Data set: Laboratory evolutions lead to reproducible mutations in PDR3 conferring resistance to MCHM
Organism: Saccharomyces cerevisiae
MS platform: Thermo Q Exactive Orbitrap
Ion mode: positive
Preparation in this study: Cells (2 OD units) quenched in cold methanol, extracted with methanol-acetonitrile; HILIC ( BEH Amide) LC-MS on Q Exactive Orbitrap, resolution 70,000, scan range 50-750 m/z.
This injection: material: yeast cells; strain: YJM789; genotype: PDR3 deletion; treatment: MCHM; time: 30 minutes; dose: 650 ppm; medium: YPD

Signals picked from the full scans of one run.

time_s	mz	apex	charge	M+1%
62	284.080	2.3e5	-	-
62	99.513	1.9e5	-	-
62	198.027	1.9e5	-	-
62	191.176	1.8e5	-	-
62	114.017	1.7e5	-	-
62	104.071	1.2e5	-	-
62	215.103	1.0e5	-	-
62	228.232	9.8e4	-	-
62	59.074	1.8e6	-	-
62	307.044	4.1e5	-	-
62	346.234	3.9e5	-	-
62	211.144	3.6e5	-	-
62	70.066	3.4e5	-	-
62	408.149	3.0e5	-	-
62	138.043	3.0e5	-	-
62	174.957	2.8e5	-	-
62	91.505	2.7e5	-	-
62	236.163	2.5e5	-	-
62	428.178	2.0e5	-	-
62	258.145	1.8e5	-	-
62	252.007	1.8e5	-	-
62	82.946	1.5e5	-	-
62	188.979	1.2e5	-	-
62	58.065	1.1e5	-	-
62	376.233	9.9e4	-	-
63	245.077	9.1e5	-	-
63	455.214	6.9e5	-	-
63	90.507	6.7e5	-	-
63	191.151	5.6e5	-	-
63	106.046	5.2e5	-	-
63	216.982	4.5e5	-	-
63	332.097	3.3e5	-	-
63	215.984	3.0e5	-	-
63	120.026	2.9e5	-	-
63	133.530	2.7e5	-	-
63	218.979	2.1e5	-	-
63	329.146	2.0e5	-	-
63	477.196	1.6e5	-	-
63	121.975	1.6e5	-	-
63	289.041	1.5e5	-	-
63	270.085	1.4e5	-	-
63	207.018	1.2e5	-	-
63	182.023	1.2e5	-	-
63	178.073	1.1e5	-	-
64	132.532	2.1e6	-	-
64	118.068	7.6e5	-	-
64	132.035	5.2e5	-	-
64	132.033	2.9e5	-	-
64	181.015	2.4e5	-	-
64	175.955	1.6e5	-	-
64	176.140	1.6e5	-	-
64	532.291	1.4e5	-	-
64	228.958	1.2e5	-	-
64	217.980	1.2e5	-	-
64	79.030	1.1e5	-	-
64	336.202	9.5e4	-	-
64	188.092	9.4e4	-	-
64	185.165	8.1e4	-	-
65	406.173	1.7e6	-	-
65	355.162	1.1e6	-	-
65	226.012	6.6e5	-	-
65	176.067	3.9e5	-	-
65	209.059	3.7e5	-	-
65	279.192	3.7e5	-	-
65	318.301	3.5e5	-	-
65	192.033	2.3e5	-	-
65	407.239	2.3e5	-	-
65	388.254	2.1e5	-	-
65	232.155	2.0e5	-	-
65	133.061	1.8e5	-	-
65	283.175	9.3e4	-	-
66	130.098	2.2e6	-	-
66	93.071	1.2e6	-	-
66	103.055	1.1e6	-	-
66	254.077	1.0e6	-	-
66	182.082	8.8e5	-	-
66	91.055	5.4e5	-	-
66	299.160	3.6e5	-	-
66	319.114	3.6e5	-	-
66	223.989	2.7e5	-	-
66	454.229	2.6e5	-	-
66	237.087	2.4e5	-	-
66	550.251	2.3e5	-	-
66	404.256	2.1e5	-	-
66	411.261	1.9e5	-	-
66	118.066	2.7e6	1	8
66	263.139	2.5e6	1	17
66	184.986	1.7e6	1	6
66	81.045	1.6e6	1	6
66	144.081	8.5e5	-	-
66	179.118	7.7e5	-	-
66	111.522	6.1e5	-	-
66	162.092	5.9e5	-	-
66	77.039	4.0e5	-	-
66	552.297	3.2e5	-	-
66	228.008	2.7e5	-	-
66	184.083	2.3e5	-	-
66	133.033	2.2e5	-	-
66	236.998	1.9e5	-	-
66	330.130	1.5e5	-	-
66	65.014	1.4e5	-	-
66	183.010	1.0e5	-	-
67	377.146	1.4e6	1	18
67	57.046	5.0e5	-	-
67	399.127	2.5e5	-	-
67	141.984	2.4e5	-	-
67	357.240	1.7e5	-	-
67	107.967	1.2e5	-	-
67	326.254	1.0e5	-	-
67	241.101	1.0e5	-	-
67	129.103	9.9e4	-	-
68	298.115	2.7e6	-	-
68	70.066	1.4e6	-	-
68	152.057	1.2e6	-	-
68	91.006	6.8e5	-	-
68	54.035	6.5e5	-	-
68	320.097	4.9e5	-	-
68	176.129	3.9e5	-	-
68	230.114	3.3e5	-	-
68	131.095	2.0e5	-	-
68	414.198	1.1e5	-	-
68	157.109	9.4e4	-	-
68	399.308	8.6e4	-	-
69	393.223	8.4e5	1	20
69	139.988	6.2e5	-	-
69	113.017	4.5e5	-	-
69	230.078	3.8e5	-	-
69	172.976	1.8e5	-	-
69	140.986	1.4e5	-	-
70	100.012	8.2e5	-	-
70	469.204	2.9e5	-	-
70	202.083	2.8e5	-	-
70	227.010	2.6e5	-	-
70	414.162	2.2e5	-	-
70	323.091	2.1e5	-	-
70	131.163	1.1e5	-	-
70	140.996	1.1e5	-	-
70	258.109	2.3e6	-	-
70	264.108	1.2e6	-	-
70	285.083	8.0e5	-	-
70	153.041	4.1e5	-	-
70	280.091	3.6e5	-	-
70	138.078	3.3e5	-	-
70	248.088	3.0e5	-	-
70	527.247	2.2e5	-	-
70	372.347	2.2e5	-	-
70	84.045	1.6e5	-	-
70	89.072	8.9e4	-	-
71	102.067	2.3e6	-	-
71	175.087	1.7e6	1	10
71	245.077	1.3e6	-	-
71	314.085	1.0e6	-	-
71	244.093	9.7e5	-	-
71	425.192	4.2e5	1	33
71	277.086	4.0e5	-	-
71	145.109	3.5e5	-	-
71	256.082	3.4e5	-	-
71	276.119	3.3e5	-	-
71	336.067	3.2e5	-	-
71	359.156	2.6e5	-	-
71	238.071	2.2e5	-	-
71	346.234	2.0e5	-	-
71	184.145	1.1e5	-	-
71	132.003	8.6e4	-	-
72	391.208	1.0e6	-	-
72	145.170	7.6e5	-	-
72	379.208	6.4e5	-	-
72	90.977	3.3e5	-	-
72	289.162	2.3e5	-	-
72	316.114	2.3e5	-	-
72	305.136	2.1e5	-	-
72	106.951	1.8e5	-	-
72	330.337	1.6e5	-	-
72	300.290	1.6e5	-	-
72	344.316	1.6e5	-	-
72	415.211	1.5e5	-	-
72	130.066	1.3e5	-	-
72	182.191	1.2e5	-	-
72	375.345	1.1e5	-	-
72	579.387	1.1e5	-	-
72	158.191	1.0e5	-	-
72	460.270	9.9e4	-	-
72	358.368	9.0e4	-	-
73	222.097	2.1e5	-	-
73	83.071	2.1e5	-	-
73	328.321	1.4e5	-	-
73	445.192	1.3e5	-	-
73	233.079	1.3e5	-	-
73	125.108	7.6e4	-	-
74	384.115	2.2e6	-	-
74	138.055	7.6e5	-	-
74	204.087	3.7e5	-	-
74	201.984	2.2e5	-	-
74	224.012	1.9e5	-	-
74	112.051	1.8e5	-	-
74	401.266	1.5e5	-	-
74	277.105	1.3e5	-	-
74	153.114	8.9e4	-	-
74	132.045	8.7e4	-	-
74	263.139	1.1e6	1	14
